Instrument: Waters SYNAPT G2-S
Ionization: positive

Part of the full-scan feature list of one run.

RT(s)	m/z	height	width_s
864	244.948	1.9e2	26
864	391.916	1.7e2	11
864	168.949	1.7e2	5
865	392.873	3.3e2	8
865	198.985	2.8e2	37
865	290.910	2.3e2	18
865	142.966	2.2e2	8
865	269.919	1.7e2	8
866	226.940	3.1e2	5
866	163.040	2.6e2	9
866	309.938	1.8e2	37
866	184.941	1.8e2	11
866	172.978	1.7e2	18
867	516.842	1.6e2	16
868	360.906	3.2e2	24
868	251.910	2.8e2	14
868	234.952	2.5e2	8
868	300.939	2.4e2	25
868	178.958	1.8e2	12
868	329.886	1.8e2	9
869	296.917	2.4e2	12
869	196.950	1.8e2	17
869	310.922	1.8e2	12
870	308.922	2.7e2	8
870	378.898	2.6e2	25
870	286.964	2.2e2	10
870	240.955	1.7e2	16
871	304.916	2.8e2	9
871	158.971	2.2e2	23
871	372.884	1.8e2	12
871	208.969	1.8e2	13
871	364.907	1.8e2	13
871	492.819	1.7e2	9
873	364.871	3.3e2	12
873	342.893	2.2e2	9
873	236.940	2.1e2	13
873	350.879	1.9e2	17
873	275.889	1.8e2	11
873	173.080	1.6e2	14
874	256.932	2.8e2	5
874	305.902	2.2e2	13
874	163.001	2.2e2	9
874	280.098	2.0e2	15
874	195.957	2.0e2	9
874	384.928	1.7e2	10
875	248.965	2.8e2	6
875	250.910	1.9e2	8
875	456.877	1.7e2	13
876	144.993	3.8e2	18
876	332.910	2.9e2	31
876	414.849	2.6e2	18
876	189.914	1.9e2	13
876	338.873	1.8e2	18
876	172.985	1.8e2	21
877	206.007	1.6e2	9
878	160.963	6.1e2	20
878	272.885	2.4e2	8
878	350.894	2.4e2	20
878	228.933	2.1e2	10
878	400.914	1.8e2	19
879	140.962	3.6e2	10
879	368.888	3.4e2	13
879	168.965	2.4e2	15
879	322.910	2.3e2	9
879	196.915	1.8e2	24
879	283.886	1.6e2	25
880	129.015	2.3e2	16
880	165.036	1.7e2	17
881	364.875	3.5e2	6
881	426.907	2.4e2	19
881	272.943	2.0e2	31
883	328.881	3.8e2	8
883	269.949	3.7e2	12
883	198.928	2.3e2	10
883	226.992	2.2e2	9
883	296.918	2.0e2	12
883	314.897	1.6e2	15
884	296.905	2.1e2	12
884	366.932	1.9e2	8
884	149.024	1.9e2	19
884	122.020	1.6e2	13
885	159.007	3.6e2	9
886	354.874	4.0e2	12
886	305.903	1.7e2	9
886	179.065	1.7e2	20
887	218.936	3.2e2	14
887	198.941	1.9e2	8
889	306.902	2.7e2	8
889	154.958	1.8e2	14
890	240.942	2.5e2	5
890	170.097	2.3e2	7
891	372.882	2.0e2	11
893	438.866	2.5e2	11
894	120.024	3.8e2	6
